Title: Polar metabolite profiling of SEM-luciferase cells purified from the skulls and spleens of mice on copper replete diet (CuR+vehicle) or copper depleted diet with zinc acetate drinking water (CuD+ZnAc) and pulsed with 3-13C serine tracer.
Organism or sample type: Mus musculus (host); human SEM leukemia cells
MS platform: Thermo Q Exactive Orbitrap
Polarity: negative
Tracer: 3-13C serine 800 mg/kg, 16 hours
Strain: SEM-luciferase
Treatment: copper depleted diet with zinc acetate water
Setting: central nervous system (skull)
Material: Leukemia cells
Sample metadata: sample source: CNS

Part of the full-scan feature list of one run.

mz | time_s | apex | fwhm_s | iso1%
499.202 | 603 | 1.7e5 | 23 | -
127.040 | 603 | 1.6e5 | 15 | -
351.039 | 604 | 2.5e6 | 14 | 11
274.026 | 604 | 2.0e6 | 9 | -
348.027 | 604 | 1.8e6 | 20 | -
332.032 | 604 | 1.4e6 | 12 | -
221.061 | 604 | 1.2e6 | 15 | -
305.033 | 604 | 6.3e5 | 16 | -
299.016 | 604 | 3.6e5 | 14 | -
137.028 | 604 | 3.2e5 | 10 | -
308.992 | 604 | 2.7e5 | 9 | -
235.046 | 604 | 2.6e5 | 36 | -
199.025 | 604 | 2.6e5 | 31 | -
465.070 | 604 | 2.3e5 | 14 | -
143.035 | 604 | 2.1e5 | 15 | -
317.033 | 606 | 3.3e6 | 15 | 15
315.017 | 606 | 1.3e6 | 13 | -
316.037 | 606 | 9.5e5 | 14 | -
350.042 | 606 | 6.5e5 | 13 | -
373.023 | 606 | 5.5e5 | 25 | -
119.017 | 606 | 3.7e5 | 14 | -
301.021 | 606 | 3.4e5 | 19 | -
135.971 | 606 | 3.3e5 | 33 | -
172.002 | 606 | 3.0e5 | 20 | -
277.038 | 606 | 2.9e5 | 20 | -
203.020 | 606 | 2.4e5 | 9 | -
407.065 | 606 | 2.0e5 | 7 | -
143.072 | 606 | 1.5e5 | 22 | -
309.047 | 607 | 8.6e5 | 19 | -
175.019 | 607 | 5.3e5 | 15 | -
252.974 | 607 | 3.6e5 | 10 | -
543.031 | 607 | 3.1e5 | 9 | -
159.011 | 607 | 2.5e5 | 8 | -
187.062 | 607 | 1.9e5 | 15 | -
133.009 | 608 | 1.1e6 | 12 | -
467.036 | 608 | 5.5e5 | 14 | -
153.991 | 608 | 4.7e5 | 21 | -
198.004 | 608 | 4.5e5 | 22 | -
314.021 | 608 | 4.0e5 | 9 | -
133.022 | 608 | 3.9e5 | 13 | -
133.056 | 608 | 3.8e5 | 10 | -
133.023 | 608 | 2.5e5 | 6 | -
132.974 | 608 | 2.5e5 | 10 | -
236.988 | 608 | 2.2e5 | 10 | -
662.991 | 608 | 1.8e5 | 9 | -
100.986 | 609 | 7.0e5 | 43 | -
154.063 | 609 | 2.4e5 | 23 | -
243.063 | 609 | 2.3e5 | 21 | -
433.063 | 609 | 2.1e5 | 8 | -
181.026 | 609 | 2.1e5 | 14 | -
189.005 | 609 | 1.8e5 | 10 | -
148.994 | 609 | 1.6e5 | 12 | -
164.989 | 609 | 1.6e5 | 9 | -
303.037 | 610 | 1.9e6 | 23 | -
461.059 | 610 | 6.2e5 | 13 | -
250.972 | 610 | 5.2e5 | 13 | -
337.331 | 610 | 2.8e5 | 38 | -
692.984 | 610 | 2.7e5 | 10 | -
382.551 | 610 | 2.6e5 | 13 | -
197.913 | 610 | 2.6e5 | 9 | -
565.014 | 610 | 2.4e5 | 12 | -
154.051 | 610 | 2.4e5 | 16 | -
91.022 | 610 | 2.3e5 | 29 | -
157.087 | 610 | 2.0e5 | 9 | -
481.065 | 610 | 1.9e5 | 15 | -
405.069 | 610 | 1.7e5 | 13 | -
155.035 | 610 | 1.7e5 | 12 | -
194.046 | 610 | 1.3e5 | 9 | -
307.031 | 611 | 1.4e6 | 14 | -
213.041 | 611 | 3.5e5 | 19 | -
381.032 | 611 | 3.0e5 | 29 | -
171.103 | 611 | 2.7e5 | 39 | -
202.036 | 611 | 2.0e5 | 23 | -
451.074 | 611 | 2.0e5 | 12 | -
285.026 | 611 | 1.5e5 | 10 | -
568.983 | 613 | 5.4e5 | 27 | -
391.089 | 613 | 3.4e5 | 14 | -
263.005 | 613 | 1.4e5 | 6 | -
168.991 | 614 | 1.7e6 | 12 | -
136.033 | 614 | 1.6e6 | 5 | -
380.065 | 614 | 6.6e5 | 17 | -
257.031 | 614 | 5.6e5 | 13 | -
477.071 | 614 | 5.3e5 | 16 | -
263.041 | 614 | 4.2e5 | 15 | -
195.030 | 614 | 3.5e5 | 13 | -
629.138 | 614 | 3.4e5 | 13 | -
493.065 | 614 | 2.4e5 | 10 | -
347.027 | 614 | 2.2e5 | 14 | -
537.055 | 614 | 1.9e5 | 9 | -
185.046 | 614 | 1.4e5 | 9 | -
380.053 | 614 | 1.3e5 | 8 | -
163.077 | 614 | 1.3e5 | 7 | -
502.953 | 615 | 5.7e5 | 13 | -
249.062 | 615 | 4.7e5 | 14 | -
198.005 | 615 | 4.6e5 | 12 | -
332.063 | 615 | 3.6e5 | 9 | -
480.983 | 615 | 3.1e5 | 13 | -
331.032 | 615 | 2.4e5 | 24 | -
254.972 | 615 | 2.4e5 | 89 | -
343.008 | 615 | 2.0e5 | 5 | -
279.036 | 615 | 1.9e5 | 22 | -
130.051 | 615 | 1.5e5 | 14 | -
193.992 | 615 | 1.4e5 | 8 | -
389.018 | 616 | 8.8e5 | 10 | -
135.023 | 616 | 2.7e5 | 7 | -
388.022 | 616 | 2.4e5 | 15 | -
203.068 | 616 | 2.2e5 | 6 | -
139.023 | 616 | 2.1e5 | 14 | -
394.016 | 616 | 2.0e5 | 16 | -
111.994 | 616 | 1.9e5 | 32 | -
382.966 | 616 | 1.6e5 | 13 | -
190.012 | 616 | 1.4e5 | 15 | -
197.997 | 617 | 1.0e6 | 37 | -
289.034 | 617 | 4.7e5 | 13 | -
154.004 | 617 | 4.7e5 | 37 | -
183.007 | 617 | 1.7e5 | 16 | -
96.985 | 617 | 1.4e5 | 9 | -
80.012 | 618 | 2.7e5 | 17 | -
167.035 | 618 | 2.1e5 | 21 | -
101.061 | 618 | 1.5e5 | 23 | -
365.976 | 618 | 1.5e5 | 14 | -
94.994 | 618 | 1.5e5 | 14 | -
273.026 | 618 | 1.4e5 | 27 | -
217.036 | 620 | 1.7e6 | 17 | -
393.013 | 620 | 1.4e6 | 19 | -
198.061 | 620 | 2.7e5 | 59 | -
136.004 | 620 | 2.6e5 | 8 | -
125.036 | 620 | 2.5e5 | 23 | -
381.105 | 620 | 2.2e5 | 25 | -
167.989 | 620 | 2.1e5 | 31 | -
94.030 | 620 | 1.9e5 | 20 | -
226.997 | 620 | 1.8e5 | 21 | -
326.974 | 621 | 8.8e5 | 15 | -
164.057 | 621 | 2.5e5 | 25 | -
399.043 | 621 | 2.3e5 | 41 | -
326.963 | 621 | 1.9e5 | 16 | -
348.956 | 621 | 1.9e5 | 6 | -
130.087 | 621 | 1.6e5 | 9 | -
153.991 | 622 | 5.1e5 | 21 | -
109.041 | 622 | 5.0e5 | 20 | -
267.015 | 622 | 2.6e5 | 6 | -
124.041 | 622 | 2.6e5 | 54 | -
95.014 | 622 | 1.9e5 | 10 | -
135.025 | 623 | 1.5e6 | 21 | -
134.988 | 623 | 4.9e5 | 16 | -
228.984 | 623 | 4.2e5 | 21 | -
198.004 | 623 | 3.1e5 | 5 | -
154.948 | 623 | 2.3e5 | 22 | -
175.062 | 623 | 2.0e5 | 30 | -
174.963 | 623 | 1.9e5 | 17 | -
602.989 | 624 | 7.4e5 | 32 | -
452.994 | 624 | 3.0e5 | 10 | -
352.042 | 624 | 2.2e5 | 22 | -
240.052 | 624 | 1.9e5 | 20 | -
218.039 | 624 | 1.8e5 | 10 | -
228.997 | 625 | 2.9e6 | 16 | 11
117.020 | 625 | 2.5e6 | 36 | -
437.020 | 625 | 2.5e6 | 10 | 19
415.038 | 625 | 1.9e6 | 15 | 22
157.012 | 625 | 1.8e6 | 14 | 6
307.048 | 625 | 9.2e5 | 15 | -
456.994 | 625 | 9.1e5 | 22 | -
365.085 | 625 | 5.4e5 | 24 | -
483.045 | 625 | 5.1e5 | 21 | -
535.038 | 625 | 4.1e5 | 13 | -
278.057 | 625 | 3.4e5 | 8 | -
306.052 | 625 | 3.3e5 | 13 | -
244.971 | 625 | 2.4e5 | 12 | -
269.132 | 625 | 2.0e5 | 17 | -
279.053 | 626 | 7.9e5 | 16 | -
105.758 | 626 | 2.7e5 | 13 | -
409.033 | 626 | 2.2e5 | 24 | -
166.051 | 626 | 1.9e5 | 39 | -
177.020 | 626 | 1.8e5 | 24 | -
89.006 | 628 | 4.2e5 | 14 | -
459.002 | 628 | 4.2e5 | 13 | -
283.023 | 628 | 2.9e5 | 10 | -
795.056 | 628 | 2.5e5 | 10 | -
172.986 | 628 | 2.2e5 | 14 | -
148.994 | 628 | 1.9e5 | 10 | -
311.063 | 629 | 4.4e5 | 20 | -
396.972 | 629 | 3.7e5 | 6 | -
423.062 | 629 | 3.6e5 | 13 | -
319.045 | 629 | 3.3e5 | 32 | -
277.145 | 629 | 2.4e5 | 9 | -
237.125 | 629 | 1.9e5 | 20 | -
137.037 | 629 | 1.7e5 | 7 | -
171.067 | 629 | 1.7e5 | 13 | -
88.988 | 630 | 1.9e6 | 13 | -
587.032 | 630 | 6.1e5 | 13 | -
261.026 | 630 | 2.4e5 | 17 | -
317.052 | 630 | 2.4e5 | 12 | -
379.034 | 631 | 3.4e6 | 31 | 11
153.991 | 631 | 4.2e5 | 13 | -
304.983 | 631 | 4.1e5 | 30 | -
189.052 | 631 | 3.2e5 | 14 | -
453.021 | 631 | 3.0e5 | 10 | -
260.993 | 631 | 2.4e5 | 10 | -
395.029 | 631 | 2.3e5 | 9 | -
102.028 | 631 | 2.2e5 | 7 | -
321.028 | 631 | 2.0e5 | 15 | -
136.036 | 631 | 1.8e5 | 13 | -
194.046 | 631 | 1.2e5 | 9 | -
155.000 | 632 | 3.2e6 | 22 | -
368.009 | 632 | 1.3e6 | 17 | 14
198.005 | 632 | 5.7e5 | 7 | -
153.031 | 632 | 2.6e5 | 91 | -
173.082 | 632 | 2.4e5 | 44 | -
170.958 | 632 | 2.1e5 | 20 | -
365.521 | 632 | 1.8e5 | 13 | -
179.036 | 632 | 1.6e5 | 13 | -
367.487 | 633 | 8.7e5 | 15 | 39
546.504 | 633 | 8.5e5 | 10 | 49
243.015 | 633 | 7.9e5 | 14 | -
378.038 | 633 | 7.6e5 | 32 | -
195.051 | 633 | 5.5e5 | 20 | -
289.116 | 633 | 4.6e5 | 10 | -
550.943 | 635 | 5.7e5 | 15 | -
282.463 | 635 | 5.7e5 | 6 | -
669.982 | 635 | 1.7e5 | 8 | -
625.938 | 636 | 2.1e6 | 15 | 38
528.460 | 636 | 1.8e6 | 9 | 49
735.984 | 636 | 1.8e6 | 17 | 49
281.464 | 636 | 1.2e6 | 12 | 32
312.464 | 636 | 6.4e5 | 10 | -
357.971 | 636 | 4.3e5 | 20 | -
200.994 | 636 | 4.0e5 | 16 | -
310.989 | 636 | 3.9e5 | 28 | -
182.976 | 636 | 3.7e5 | 21 | -
647.919 | 636 | 3.4e5 | 13 | -
576.948 | 636 | 2.9e5 | 8 | -
202.036 | 636 | 1.9e5 | 43 | -
426.043 | 636 | 1.7e5 | 20 | -
239.004 | 636 | 1.4e5 | 16 | -
323.029 | 637 | 1.5e6 | 15 | 15
175.036 | 637 | 1.2e6 | 6 | -
587.981 | 637 | 9.7e5 | 14 | 37
379.089 | 637 | 6.4e5 | 85 | -
286.479 | 637 | 6.3e5 | 16 | -
276.981 | 637 | 4.2e5 | 7 | -
175.017 | 637 | 3.8e5 | 17 | -
447.992 | 637 | 3.6e5 | 24 | -
533.207 | 637 | 3.4e5 | 22 | -
744.087 | 637 | 3.3e5 | 15 | -
272.481 | 637 | 3.2e5 | 12 | -
211.002 | 637 | 2.9e5 | 15 | -
570.074 | 637 | 2.7e5 | 13 | -
551.939 | 637 | 2.6e5 | 20 | -
631.972 | 637 | 2.3e5 | 7 | 92
129.056 | 637 | 2.3e5 | 38 | -
723.915 | 637 | 2.3e5 | 14 | -
156.013 | 637 | 2.2e5 | 48 | -
538.950 | 637 | 2.2e5 | 13 | -
200.998 | 637 | 2.1e5 | 10 | -
521.060 | 637 | 1.6e5 | 10 | -
392.905 | 638 | 2.9e6 | 15 | 19
284.979 | 638 | 2.8e6 | 14 | 34
78.959 | 638 | 2.6e6 | 17 | -
545.969 | 638 | 2.3e6 | 16 | 39
516.974 | 638 | 2.0e6 | 9 | 51
549.940 | 638 | 1.5e6 | 16 | -
570.966 | 638 | 1.5e6 | 15 | 34
364.042 | 638 | 1.1e6 | 19 | -
465.478 | 638 | 8.4e5 | 12 | 56
563.936 | 638 | 5.9e5 | 15 | 46
267.036 | 638 | 5.5e5 | 28 | -
371.539 | 638 | 4.5e5 | 10 | -
424.043 | 638 | 4.3e5 | 21 | -
424.978 | 638 | 3.9e5 | 14 | -
703.995 | 638 | 3.5e5 | 17 | -
509.948 | 638 | 3.1e5 | 13 | -
519.192 | 638 | 2.8e5 | 28 | -
726.955 | 638 | 2.7e5 | 15 | -
74.994 | 638 | 2.6e5 | 15 | -
931.965 | 638 | 2.5e5 | 8 | -
445.064 | 638 | 2.1e5 | 7 | -
476.991 | 638 | 2.1e5 | 8 | -
158.925 | 638 | 2.1e5 | 12 | -
298.157 | 638 | 1.7e5 | 39 | -
272.001 | 638 | 1.5e5 | 9 | -
153.946 | 638 | 1.4e5 | 22 | -
346.057 | 639 | 3.0e6 | 23 | 17
241.012 | 639 | 2.2e6 | 13 | -
311.470 | 639 | 5.3e5 | 13 | -
180.522 | 639 | 4.9e5 | 10 | -
442.976 | 639 | 4.8e5 | 21 | -
285.978 | 639 | 4.5e5 | 13 | -
293.487 | 639 | 3.9e5 | 13 | -
260.861 | 639 | 2.7e5 | 17 | -
580.027 | 639 | 2.4e5 | 10 | -
577.449 | 639 | 2.3e5 | 9 | -
362.042 | 640 | 1.5e6 | 20 | -
197.997 | 640 | 9.2e5 | 24 | -
573.965 | 640 | 6.1e5 | 16 | 34
153.991 | 640 | 6.1e5 | 19 | -
466.003 | 640 | 4.9e5 | 21 | -
668.980 | 640 | 4.3e5 | 15 | -
359.990 | 640 | 3.8e5 | 13 | -
536.069 | 640 | 2.8e5 | 12 | -
290.968 | 640 | 2.7e5 | 15 | -
91.022 | 640 | 2.2e5 | 59 | -
309.047 | 641 | 1.5e6 | 16 | 18
390.038 | 641 | 1.1e6 | 21 | -
372.004 | 641 | 1.0e6 | 15 | 18
396.972 | 641 | 4.9e5 | 16 | -
153.990 | 641 | 4.3e5 | 7 | -
164.029 | 641 | 3.9e5 | 20 | -
106.023 | 641 | 3.0e5 | 22 | -
410.103 | 641 | 2.2e5 | 13 | -
547.223 | 641 | 2.0e5 | 12 | -
260.993 | 641 | 1.9e5 | 28 | -
171.140 | 641 | 1.5e5 | 53 | -
424.966 | 643 | 3.3e5 | 14 | -
189.022 | 643 | 1.8e5 | 20 | -
175.036 | 644 | 3.3e6 | 10 | 6
353.010 | 644 | 7.2e5 | 19 | -
353.053 | 644 | 3.7e5 | 19 | -
203.104 | 644 | 3.1e5 | 10 | -
281.052 | 644 | 2.7e5 | 21 | -
102.028 | 644 | 2.0e5 | 24 | -
111.994 | 644 | 1.8e5 | 14 | -
154.948 | 644 | 1.3e5 | 8 | -
259.023 | 646 | 8.6e5 | 14 | -
539.071 | 646 | 2.4e5 | 15 | -
237.125 | 646 | 2.2e5 | 41 | -
221.031 | 646 | 1.6e5 | 12 | -
237.077 | 646 | 1.5e5 | 22 | -
261.967 | 647 | 8.5e5 | 15 | -
461.059 | 647 | 8.1e5 | 17 | -
451.074 | 647 | 6.4e5 | 17 | -
461.904 | 647 | 2.3e5 | 37 | -
100.004 | 647 | 1.8e5 | 30 | -
521.060 | 647 | 1.5e5 | 10 | -
492.943 | 647 | 1.4e5 | 6 | -
269.132 | 647 | 1.4e5 | 15 | -
375.039 | 648 | 3.2e5 | 26 | -
189.005 | 648 | 1.5e5 | 37 | -
197.978 | 650 | 1.2e6 | 68 | -
197.997 | 650 | 1.1e6 | 24 | -
408.060 | 650 | 5.7e5 | 44 | -
299.042 | 650 | 4.1e5 | 14 | -
263.041 | 650 | 3.3e5 | 32 | -
269.213 | 650 | 2.4e5 | 86 | -
265.148 | 650 | 2.2e5 | 48 | -
175.062 | 650 | 1.9e5 | 41 | -
183.007 | 650 | 1.6e5 | 9 | -
223.025 | 650 | 1.3e5 | 10 | -
367.053 | 651 | 2.2e6 | 31 | 14
357.047 | 651 | 4.1e5 | 16 | -
517.998 | 651 | 3.0e5 | 15 | -
449.039 | 651 | 2.8e5 | 26 | -
465.090 | 651 | 2.5e5 | 46 | -
135.037 | 651 | 1.8e5 | 15 | -
139.023 | 651 | 1.7e5 | 10 | -
326.974 | 651 | 1.6e5 | 6 | -
423.079 | 651 | 1.5e5 | 6 | -
373.101 | 652 | 4.1e5 | 14 | -
206.031 | 652 | 4.0e5 | 19 | -
138.002 | 652 | 3.1e5 | 21 | -
277.145 | 652 | 1.5e5 | 15 | -
341.074 | 653 | 2.7e6 | 16 | 11
245.031 | 653 | 1.6e6 | 16 | 11
124.023 | 653 | 2.2e5 | 52 | -
263.022 | 653 | 1.7e5 | 13 | -
237.026 | 653 | 1.7e5 | 10 | -
124.003 | 653 | 1.3e5 | 14 | -
184.062 | 653 | 1.3e5 | 7 | -
335.007 | 654 | 2.5e6 | 13 | 10
578.962 | 654 | 9.1e5 | 22 | -
295.031 | 654 | 7.9e5 | 16 | -
197.912 | 654 | 3.1e5 | 102 | -
149.046 | 654 | 2.8e5 | 51 | -
288.976 | 654 | 2.6e5 | 19 | -
101.036 | 654 | 2.4e5 | 89 | -
173.082 | 654 | 2.3e5 | 63 | -
742.071 | 654 | 2.3e5 | 10 | -
195.030 | 654 | 2.2e5 | 36 | -
349.055 | 654 | 1.8e5 | 12 | -
170.995 | 654 | 1.7e5 | 16 | -
303.017 | 655 | 9.8e5 | 15 | -
149.009 | 655 | 8.0e5 | 13 | -
319.012 | 655 | 6.6e5 | 14 | -
334.011 | 655 | 6.4e5 | 12 | -
246.991 | 655 | 3.0e5 | 8 | -
275.089 | 655 | 2.9e5 | 12 | -
229.036 | 655 | 2.2e5 | 50 | -
157.087 | 655 | 1.6e5 | 26 | -
185.046 | 655 | 1.4e5 | 17 | -
275.041 | 657 | 8.8e5 | 27 | -
337.023 | 657 | 3.8e5 | 10 | -
175.017 | 657 | 3.7e5 | 24 | -
302.021 | 657 | 3.0e5 | 14 | -
291.017 | 657 | 2.0e5 | 15 | -
318.016 | 657 | 1.8e5 | 9 | -
94.993 | 657 | 1.8e5 | 37 | -
380.093 | 657 | 1.6e5 | 14 | -
123.995 | 657 | 1.5e5 | 12 | -
215.978 | 657 | 1.4e5 | 20 | -
197.966 | 657 | 1.3e5 | 10 | -
579.964 | 658 | 2.1e5 | 26 | -
